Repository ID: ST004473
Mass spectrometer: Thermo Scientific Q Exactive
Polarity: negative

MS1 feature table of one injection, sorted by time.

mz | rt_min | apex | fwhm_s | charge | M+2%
132.966 | 12.54 | 3.0e5 | 3 | - | -
140.964 | 12.54 | 2.1e5 | 3 | - | -
179.038 | 12.56 | 8.1e5 | 17 | - | -
141.070 | 12.57 | 2.1e5 | 9 | - | -
133.063 | 12.58 | 3.7e5 | 10 | - | -
140.963 | 12.59 | 2.1e5 | 5 | - | -
106.041 | 12.61 | 2.9e5 | 1 | - | -
305.902 | 12.63 | 2.4e5 | 6 | - | -
132.965 | 12.63 | 3.6e5 | 5 | - | -
118.010 | 12.63 | 2.8e5 | 4 | - | -
112.986 | 12.64 | 6.9e5 | 137 | - | -
118.091 | 12.65 | 2.9e5 | 5 | - | -
132.966 | 12.67 | 4.2e5 | 3 | - | -
140.964 | 12.67 | 2.1e5 | 3 | - | -
132.868 | 12.67 | 6.0e5 | 2 | - | -
135.895 | 12.67 | 6.0e5 | 2 | - | -
118.010 | 12.67 | 3.7e5 | 2 | - | -
132.900 | 12.67 | 2.7e5 | 2 | - | -
145.990 | 12.67 | 2.4e5 | 3 | - | -
136.892 | 12.68 | 1.6e6 | 1 | - | -
98.967 | 12.68 | 5.4e5 | 2 | - | -
74.025 | 12.71 | 8.7e5 | 7 | - | -
118.011 | 12.71 | 4.5e5 | 4 | - | -
158.043 | 12.73 | 3.5e5 | 18 | - | -
231.024 | 12.73 | 2.6e5 | 22 | - | -
74.025 | 12.74 | 9.7e5 | 3 | - | -
118.093 | 12.74 | 5.0e5 | 6 | - | -
146.103 | 12.74 | 4.7e5 | 5 | - | -
193.065 | 12.75 | 3.2e5 | 8 | - | -
168.028 | 12.75 | 9.7e5 | 11 | - | -
88.040 | 12.75 | 5.5e5 | 29 | - | -
353.050 | 12.75 | 2.4e5 | 17 | - | -
287.087 | 12.75 | 2.2e5 | 9 | - | -
261.987 | 12.75 | 2.0e5 | 8 | - | -
175.036 | 12.76 | 5.3e5 | 6 | - | -
228.049 | 12.76 | 5.0e5 | 10 | - | -
132.030 | 12.76 | 3.0e5 | 7 | - | -
315.081 | 12.76 | 2.3e5 | 7 | - | -
294.013 | 12.76 | 5.3e5 | 24 | - | -
306.243 | 12.76 | 3.7e5 | 5 | - | -
74.025 | 12.77 | 1.0e6 | 3 | - | -
209.042 | 12.77 | 2.2e5 | 11 | - | -
233.992 | 12.78 | 3.2e5 | 21 | - | -
120.055 | 12.78 | 2.5e5 | 21 | - | -
100.040 | 12.78 | 2.0e5 | 27 | - | -
403.556 | 12.79 | 1.6e6 | 10 | - | -
808.119 | 12.79 | 2.2e5 | 9 | - | -
289.124 | 12.80 | 2.5e5 | 10 | - | -
475.112 | 12.80 | 2.4e5 | 9 | - | -
363.992 | 12.80 | 2.4e5 | 11 | - | -
481.054 | 12.80 | 2.0e5 | 10 | - | -
179.038 | 12.81 | 7.6e5 | 3 | - | -
613.161 | 12.81 | 7.5e5 | 10 | 1 | 14
71.014 | 12.81 | 2.9e5 | 67 | - | -
305.873 | 12.81 | 2.1e5 | 11 | - | -
404.057 | 12.81 | 4.6e5 | 9 | - | -
635.143 | 12.81 | 3.8e5 | 15 | 1 | -
106.041 | 12.81 | 2.3e5 | 2 | - | -
72.009 | 12.82 | 5.1e5 | 25 | - | -
296.009 | 12.82 | 2.3e5 | 18 | - | -
361.997 | 12.82 | 5.5e5 | 17 | - | -
369.072 | 12.82 | 2.3e5 | 15 | - | -
200.054 | 12.84 | 1.1e6 | 23 | - | -
329.062 | 12.84 | 3.3e5 | 19 | - | -
136.024 | 12.84 | 1.5e6 | 42 | - | -
272.089 | 12.84 | 6.4e5 | 13 | - | -
132.966 | 12.84 | 5.6e5 | 11 | - | -
305.908 | 12.84 | 5.4e5 | 16 | 1 | -
135.018 | 12.84 | 4.4e5 | 41 | - | -
279.035 | 12.84 | 3.0e5 | 22 | - | -
225.004 | 12.85 | 8.8e5 | 24 | - | -
179.038 | 12.85 | 7.8e5 | 6 | - | -
173.057 | 12.85 | 3.9e5 | 8 | - | -
133.062 | 12.87 | 4.5e5 | 4 | - | -
132.965 | 12.87 | 5.3e5 | 2 | - | -
118.010 | 12.87 | 5.3e5 | 7 | - | -
140.963 | 12.88 | 2.1e5 | 12 | - | -
312.937 | 12.89 | 2.6e5 | 11 | - | -
440.133 | 12.89 | 1.3e6 | 6 | 1 | 3
306.250 | 12.89 | 4.0e5 | 4 | - | -
98.967 | 12.89 | 3.9e5 | 3 | - | -
191.056 | 12.89 | 2.9e5 | 18 | - | -
134.865 | 12.89 | 2.7e5 | 2 | - | -
132.900 | 12.89 | 2.6e5 | 2 | - | -
304.061 | 12.90 | 7.9e5 | 20 | - | -
135.021 | 12.90 | 3.4e5 | 38 | - | -
406.002 | 12.90 | 3.3e5 | 15 | - | -
328.080 | 12.90 | 2.6e5 | 5 | - | -
141.071 | 12.90 | 2.2e5 | 3 | - | -
133.062 | 12.90 | 4.4e5 | 2 | - | -
144.067 | 12.90 | 4.3e5 | 31 | - | -
118.091 | 12.90 | 3.7e5 | 2 | - | -
132.965 | 12.91 | 5.3e5 | 2 | - | -
118.010 | 12.91 | 4.4e5 | 2 | - | -
220.065 | 12.91 | 4.2e5 | 7 | 2 | -
96.929 | 12.91 | 3.7e5 | 1 | - | -
87.009 | 12.92 | 8.1e5 | 142 | - | -
367.057 | 12.92 | 2.4e5 | 9 | - | -
305.045 | 12.92 | 6.3e5 | 17 | - | -
217.072 | 12.92 | 4.0e5 | 7 | 1 | -
426.026 | 12.92 | 2.6e5 | 12 | - | -
382.551 | 12.93 | 1.7e6 | 10 | 2 | -
114.936 | 12.93 | 1.3e6 | 18 | - | -
133.064 | 12.93 | 5.1e5 | 5 | - | -
235.992 | 12.93 | 4.5e5 | 6 | - | -
299.025 | 12.93 | 3.4e5 | 16 | - | -
766.109 | 12.93 | 2.7e5 | 6 | - | -
219.051 | 12.94 | 3.9e5 | 25 | - | -
245.067 | 12.94 | 2.7e5 | 8 | - | -
96.929 | 12.94 | 6.6e5 | 1 | - | -
96.990 | 12.94 | 5.1e5 | 2 | - | -
370.127 | 12.94 | 4.9e5 | 7 | - | -
563.124 | 12.94 | 3.9e5 | 7 | - | -
132.965 | 12.95 | 4.9e5 | 2 | - | -
98.025 | 12.95 | 2.4e5 | 279 | - | -
140.963 | 12.95 | 2.1e5 | 4 | - | -
260.058 | 12.96 | 8.0e5 | 6 | - | -
118.093 | 12.96 | 3.3e5 | 3 | - | -
337.035 | 12.96 | 2.9e5 | 5 | 1 | -
314.966 | 12.96 | 2.5e5 | 5 | - | -
402.028 | 12.97 | 1.1e6 | 7 | 1 | 6
344.006 | 12.97 | 2.4e5 | 7 | - | -
252.915 | 12.98 | 4.1e5 | 9 | - | -
612.095 | 12.98 | 2.1e5 | 7 | - | -
114.936 | 12.98 | 1.4e6 | 14 | - | -
608.080 | 12.98 | 3.6e5 | 8 | 1 | -
106.041 | 12.99 | 3.1e5 | 2 | - | -
79.957 | 12.99 | 2.2e5 | 7 | - | -
302.534 | 13.00 | 1.6e6 | 8 | - | -
216.909 | 13.00 | 1.3e6 | 7 | - | -
97.959 | 13.00 | 1.1e6 | 6 | - | -
196.885 | 13.00 | 8.4e5 | 6 | - | -
244.113 | 13.00 | 4.3e5 | 218 | - | -
628.057 | 13.00 | 3.0e5 | 6 | - | -
303.036 | 13.00 | 2.7e5 | 6 | - | -
174.937 | 13.00 | 1.4e6 | 7 | - | -
160.062 | 13.00 | 1.3e6 | 9 | 1 | -
178.963 | 13.00 | 8.4e5 | 7 | - | -
118.942 | 13.00 | 8.0e5 | 10 | - | -
293.019 | 13.00 | 7.3e5 | 7 | - | -
241.994 | 13.00 | 3.8e5 | 8 | - | -
259.839 | 13.00 | 3.3e5 | 2 | - | -
195.927 | 13.00 | 3.1e5 | 4 | - | -
238.000 | 13.00 | 2.5e5 | 10 | - | -
704.042 | 13.00 | 2.0e5 | 4 | - | -
144.078 | 13.01 | 1.1e6 | 9 | 1 | -
387.036 | 13.01 | 2.3e5 | 6 | - | -
88.988 | 13.04 | 8.0e5 | 18 | - | -
135.895 | 13.04 | 7.3e5 | 12 | - | -
535.037 | 13.04 | 3.8e5 | 8 | - | -
132.900 | 13.04 | 3.3e5 | 9 | - | -
137.892 | 13.04 | 2.5e5 | 9 | - | -
236.988 | 13.07 | 1.3e6 | 10 | - | -
129.019 | 13.07 | 1.2e6 | 10 | - | -
194.906 | 13.07 | 1.1e6 | 22 | - | -
203.056 | 13.07 | 8.7e5 | 9 | - | -
189.041 | 13.07 | 7.5e5 | 11 | 1 | -
132.868 | 13.07 | 5.7e5 | 10 | - | -
85.029 | 13.07 | 4.9e5 | 11 | - | -
133.062 | 13.07 | 3.9e5 | 13 | - | -
145.006 | 13.07 | 3.7e5 | 16 | - | -
111.009 | 13.07 | 3.3e5 | 10 | - | -
163.025 | 13.07 | 3.3e5 | 31 | - | -
235.992 | 13.07 | 3.1e5 | 12 | - | -
134.865 | 13.07 | 2.9e5 | 10 | - | -
353.077 | 13.07 | 2.7e5 | 9 | - | -
165.019 | 13.07 | 2.7e5 | 53 | - | -
265.011 | 13.07 | 2.5e5 | 9 | - | -
243.029 | 13.07 | 2.5e5 | 9 | - | -
127.051 | 13.09 | 1.4e6 | 14 | 1 | -
157.014 | 13.09 | 4.0e5 | 10 | - | -
167.044 | 13.09 | 3.1e5 | 14 | - | -
410.564 | 13.09 | 2.8e5 | 8 | - | -
99.926 | 13.09 | 2.6e5 | 28 | - | -
566.123 | 13.09 | 2.5e5 | 8 | - | -
141.071 | 13.09 | 2.3e5 | 20 | - | -
149.009 | 13.09 | 2.2e5 | 20 | - | -
571.068 | 13.12 | 1.6e6 | 8 | 1 | 4
613.141 | 13.12 | 1.4e6 | 8 | 1 | -
227.065 | 13.12 | 7.8e5 | 14 | 1 | -
189.052 | 13.12 | 3.8e5 | 10 | - | -
115.921 | 13.12 | 3.8e5 | 17 | - | -
156.028 | 13.12 | 3.7e5 | 13 | - | -
103.040 | 13.12 | 3.6e5 | 312 | - | -
145.119 | 13.12 | 3.3e5 | 14 | - | -
299.025 | 13.12 | 3.1e5 | 14 | - | -
146.059 | 13.12 | 2.5e5 | 12 | - | -
122.025 | 13.15 | 8.9e5 | 25 | 1 | -
179.038 | 13.15 | 8.0e5 | 21 | - | -
568.058 | 13.15 | 5.8e5 | 8 | 1 | -
432.559 | 13.15 | 5.3e5 | 10 | 2 | -
587.030 | 13.15 | 4.4e5 | 10 | - | -
447.091 | 13.15 | 2.6e5 | 8 | - | -
249.987 | 13.15 | 2.6e5 | 13 | 1 | 38
298.070 | 13.15 | 2.2e5 | 8 | - | -
354.062 | 13.18 | 1.3e6 | 8 | 1 | -
252.486 | 13.18 | 8.3e5 | 8 | - | -
505.979 | 13.18 | 6.1e5 | 7 | - | -
335.065 | 13.18 | 3.2e5 | 10 | - | -
378.098 | 13.21 | 3.5e5 | 10 | - | -
261.073 | 13.21 | 2.8e5 | 7 | - | -
343.091 | 13.21 | 2.5e5 | 10 | - | -
140.964 | 13.21 | 2.4e5 | 12 | - | -
126.905 | 13.24 | 4.3e5 | 50 | - | -
248.072 | 13.24 | 3.1e5 | 18 | - | -
104.001 | 13.24 | 2.7e5 | 10 | - | -
610.114 | 13.24 | 2.6e5 | 10 | 1 | -
146.966 | 13.26 | 6.4e5 | 12 | - | -
131.046 | 13.26 | 3.5e5 | 19 | - | -
186.038 | 13.29 | 5.3e5 | 15 | - | -
235.954 | 13.29 | 2.8e5 | 18 | - | -
236.953 | 13.29 | 2.2e5 | 29 | - | -
653.156 | 13.29 | 2.1e5 | 7 | - | -
171.006 | 13.32 | 1.4e6 | 15 | 1 | 7
174.016 | 13.32 | 1.2e6 | 13 | - | -
338.067 | 13.32 | 1.1e6 | 10 | 1 | -
78.959 | 13.32 | 8.6e5 | 7 | - | -
247.971 | 13.32 | 6.3e5 | 20 | 1 | 36
300.049 | 13.32 | 6.0e5 | 15 | 1 | -
261.062 | 13.32 | 2.4e5 | 22 | - | -
323.029 | 13.34 | 1.3e6 | 13 | 1 | -
333.060 | 13.34 | 9.4e5 | 10 | 1 | -
289.010 | 13.34 | 9.0e5 | 7 | 2 | -
205.035 | 13.34 | 6.1e5 | 19 | 1 | -
296.052 | 13.34 | 5.6e5 | 8 | - | -
169.985 | 13.34 | 4.0e5 | 13 | - | -
585.047 | 13.34 | 3.8e5 | 8 | - | -
110.985 | 13.38 | 1.5e6 | 15 | - | -
535.084 | 13.38 | 1.0e6 | 8 | 2 | -
166.975 | 13.38 | 4.3e5 | 13 | - | -
92.975 | 13.38 | 2.6e5 | 262 | - | -
214.150 | 13.38 | 2.1e5 | 8 | - | -
75.009 | 13.40 | 1.3e6 | 324 | - | -
540.053 | 13.40 | 7.1e5 | 10 | 1 | -
318.096 | 13.40 | 5.1e5 | 8 | - | -
237.084 | 13.40 | 2.2e5 | 8 | - | -
129.056 | 13.43 | 7.5e5 | 341 | - | -
187.109 | 13.46 | 3.0e5 | 12 | - | -
229.012 | 13.46 | 2.2e5 | 17 | - | -
287.100 | 13.46 | 2.1e5 | 12 | - | -
275.125 | 13.48 | 9.2e5 | 10 | 1 | -
445.053 | 13.48 | 8.8e5 | 8 | 1 | -
402.995 | 13.48 | 4.3e5 | 24 | 1 | -
117.929 | 13.48 | 3.1e5 | 42 | - | -
742.069 | 13.51 | 1.6e6 | 8 | 1 | 6
639.105 | 13.51 | 1.4e6 | 7 | 2 | -
668.564 | 13.51 | 1.2e6 | 7 | 1 | -
667.566 | 13.51 | 1.2e6 | 7 | - | -
335.025 | 13.51 | 1.1e6 | 8 | 2 | -
640.104 | 13.51 | 1.1e6 | 7 | 2 | -
158.939 | 13.51 | 1.1e6 | 7 | - | -
689.047 | 13.51 | 9.0e5 | 10 | 1 | 55
344.020 | 13.51 | 4.6e5 | 8 | 2 | -
633.128 | 13.51 | 4.1e5 | 10 | 1 | -
336.025 | 13.51 | 2.7e5 | 8 | - | -
306.069 | 13.51 | 2.5e5 | 8 | - | -
679.054 | 13.51 | 2.5e5 | 7 | - | -
678.055 | 13.51 | 2.4e5 | 7 | - | -
289.033 | 13.51 | 2.1e5 | 12 | - | -
322.045 | 13.51 | 2.1e5 | 8 | - | -
481.001 | 13.54 | 1.0e6 | 14 | 1 | 49
425.081 | 13.54 | 9.5e5 | 12 | 1 | 9
586.527 | 13.54 | 5.8e5 | 7 | 2 | -
541.021 | 13.54 | 5.2e5 | 14 | 1 | 47
587.525 | 13.54 | 2.8e5 | 7 | - | -
259.023 | 13.57 | 1.1e6 | 15 | 1 | 14
174.992 | 13.57 | 9.5e5 | 118 | - | -
262.033 | 13.57 | 6.7e5 | 9 | 1 | -
201.026 | 13.57 | 4.9e5 | 59 | 1 | -
132.982 | 13.57 | 3.5e5 | 40 | - | -
362.051 | 13.57 | 3.0e5 | 11 | - | -
293.486 | 13.57 | 2.7e5 | 11 | 2 | -
587.979 | 13.57 | 2.5e5 | 11 | - | -
264.039 | 13.57 | 2.3e5 | 11 | - | -
466.107 | 13.60 | 3.5e5 | 7 | - | -
527.971 | 13.60 | 3.1e5 | 11 | - | -
111.009 | 13.63 | 9.3e5 | 11 | - | -
482.961 | 13.63 | 7.4e5 | 17 | - | -
765.042 | 13.63 | 4.6e5 | 9 | 1 | 47
194.030 | 13.63 | 3.1e5 | 11 | - | -
209.030 | 13.63 | 2.8e5 | 28 | - | -
442.017 | 13.63 | 2.6e5 | 23 | - | -
197.895 | 13.66 | 6.5e5 | 39 | 1 | -
252.491 | 13.66 | 4.4e5 | 18 | - | -
184.986 | 13.66 | 3.9e5 | 29 | - | -
187.996 | 13.66 | 3.5e5 | 28 | - | -
363.020 | 13.66 | 2.7e5 | 11 | - | -
194.901 | 13.66 | 2.7e5 | 40 | - | -
202.012 | 13.66 | 2.2e5 | 18 | - | -
277.033 | 13.69 | 1.2e6 | 10 | 1 | -
603.966 | 13.69 | 7.7e5 | 16 | 1 | -
523.999 | 13.69 | 2.4e5 | 16 | - | -
701.943 | 13.69 | 2.1e5 | 14 | - | -
96.933 | 13.72 | 1.3e6 | 10 | - | -
78.937 | 13.72 | 7.3e5 | 17 | - | -
78.982 | 13.72 | 6.4e5 | 23 | - | -
88.988 | 13.72 | 2.9e5 | 57 | - | -
481.977 | 13.72 | 2.3e5 | 18 | - | -
78.932 | 13.72 | 2.2e5 | 22 | - | -
177.012 | 13.72 | 2.1e5 | 21 | - | -
194.937 | 13.75 | 1.4e6 | 28 | - | -
158.925 | 13.75 | 1.3e6 | 16 | - | -
132.946 | 13.75 | 1.0e6 | 26 | - | -
194.861 | 13.75 | 7.2e5 | 17 | - | -
254.959 | 13.75 | 5.8e5 | 18 | - | -
510.859 | 13.75 | 5.3e5 | 23 | - | -
334.880 | 13.75 | 5.1e5 | 35 | - | -
586.854 | 13.75 | 4.4e5 | 12 | - | -
195.030 | 13.75 | 3.1e5 | 10 | - | -
176.862 | 13.75 | 2.9e5 | 16 | - | -
404.054 | 13.75 | 2.2e5 | 21 | - | -
488.877 | 13.77 | 1.1e6 | 12 | - | -
198.918 | 13.77 | 8.2e5 | 22 | - | -
512.823 | 13.77 | 6.3e5 | 14 | - | -
126.905 | 13.77 | 5.1e5 | 16 | - | -
97.974 | 13.77 | 4.3e5 | 21 | - | -
134.943 | 13.77 | 3.9e5 | 21 | - | -
549.103 | 13.77 | 3.8e5 | 12 | - | -
414.846 | 13.77 | 3.1e5 | 17 | - | -
608.837 | 13.77 | 2.7e5 | 19 | - | -
412.883 | 13.81 | 1.3e6 | 17 | - | -
451.126 | 13.81 | 1.3e6 | 12 | - | -
413.171 | 13.81 | 1.1e6 | 14 | - | -
353.149 | 13.81 | 8.5e5 | 14 | - | -
198.983 | 13.81 | 3.5e5 | 38 | - | -
106.041 | 13.81 | 3.4e5 | 14 | - | -
610.800 | 13.81 | 3.3e5 | 16 | - | -
125.900 | 13.81 | 2.6e5 | 19 | - | -
412.167 | 13.81 | 2.1e5 | 10 | - | -
96.897 | 13.81 | 2.1e5 | 28 | - | -
97.042 | 13.81 | 2.0e5 | 19 | - | -
96.933 | 13.83 | 1.1e6 | 14 | - | -
97.007 | 13.83 | 9.6e5 | 17 | - | -
159.965 | 13.83 | 6.2e5 | 166 | - | -
521.983 | 13.83 | 3.1e5 | 16 | - | -
123.902 | 13.89 | 6.0e5 | 24 | - | -
296.983 | 13.89 | 2.1e5 | 28 | - | -
211.001 | 13.98 | 4.3e5 | 16 | - | -
74.025 | 14.01 | 1.0e6 | 19 | - | -
96.933 | 14.01 | 5.9e5 | 18 | - | -
140.012 | 14.04 | 1.3e6 | 16 | - | -
423.030 | 14.04 | 5.1e5 | 16 | 1 | -
237.989 | 14.04 | 3.0e5 | 14 | - | -
346.987 | 14.07 | 2.6e5 | 18 | - | -
134.895 | 14.13 | 5.6e5 | 18 | - | -
74.025 | 14.24 | 8.9e5 | 9 | - | -
96.939 | 14.27 | 1.3e6 | 17 | - | -
97.007 | 14.30 | 3.7e5 | 17 | - | -
74.025 | 14.35 | 8.3e5 | 8 | - | -
122.985 | 14.38 | 4.6e5 | 37 | - | -
475.990 | 14.38 | 2.2e5 | 30 | - | -
362.039 | 14.41 | 2.8e5 | 40 | - | -
241.962 | 14.41 | 2.7e5 | 10 | - | -
378.013 | 14.44 | 7.0e5 | 29 | 1 | -
242.198 | 14.44 | 2.6e5 | 14 | - | -
244.059 | 14.47 | 7.9e5 | 40 | 1 | -
73.029 | 14.47 | 5.1e5 | 177 | - | -
425.146 | 14.47 | 3.6e5 | 25 | 1 | -
324.083 | 14.47 | 3.2e5 | 34 | - | -
218.035 | 14.47 | 3.2e5 | 37 | - | -
125.900 | 14.47 | 2.3e5 | 30 | - | -
106.041 | 14.52 | 4.6e5 | 7 | - | -
182.059 | 14.52 | 4.1e5 | 42 | - | -
97.001 | 14.55 | 8.7e5 | 12 | - | -
242.200 | 14.55 | 2.7e5 | 25 | - | -
337.001 | 14.58 | 5.1e5 | 23 | 1 | 41
97.000 | 14.61 | 9.5e5 | 10 | - | -
125.900 | 14.61 | 2.1e5 | 13 | - | -
115.076 | 14.63 | 4.4e5 | 144 | - | -
74.025 | 14.69 | 6.9e5 | 10 | - | -
96.940 | 14.75 | 7.8e5 | 8 | - | -
97.001 | 14.77 | 7.4e5 | 12 | - | -
227.087 | 14.83 | 2.4e5 | 264 | - | -
97.006 | 14.86 | 2.7e5 | 18 | - | -
97.000 | 14.92 | 7.4e5 | 18 | - | -
112.986 | 14.94 | 7.4e5 | 179 | - | -
96.940 | 15.02 | 5.1e5 | 4 | - | -
97.001 | 15.05 | 6.2e5 | 1 | - | -
96.934 | 15.07 | 2.3e5 | 3 | - | -
97.000 | 15.07 | 7.1e5 | 2 | - | -
96.939 | 15.09 | 6.8e5 | 8 | - | -
119.017 | 15.10 | 1.5e6 | 144 | - | -
106.041 | 15.11 | 4.0e5 | 1 | - | -
125.900 | 15.12 | 2.2e5 | 6 | - | -
97.000 | 15.14 | 6.9e5 | 5 | - | -
96.933 | 15.15 | 2.2e5 | 2 | - | -
76.970 | 15.16 | 3.4e5 | 104 | - | -
125.900 | 15.16 | 2.2e5 | 2 | - | -
96.939 | 15.16 | 6.7e5 | 1 | - | -
96.933 | 15.17 | 2.2e5 | 14 | - | -
125.900 | 15.18 | 2.1e5 | 6 | - | -
97.000 | 15.20 | 6.2e5 | 2 | - | -
96.940 | 15.27 | 5.9e5 | 3 | - | -
97.000 | 15.30 | 6.2e5 | 7 | - | -
96.939 | 15.32 | 6.4e5 | 2 | - | -
97.000 | 15.34 | 6.1e5 | 2 | - | -
97.000 | 15.37 | 6.3e5 | 2 | - | -
96.939 | 15.38 | 5.9e5 | 2 | - | -
97.000 | 15.40 | 6.0e5 | 3 | - | -
106.041 | 15.40 | 4.6e5 | 1 | - | -
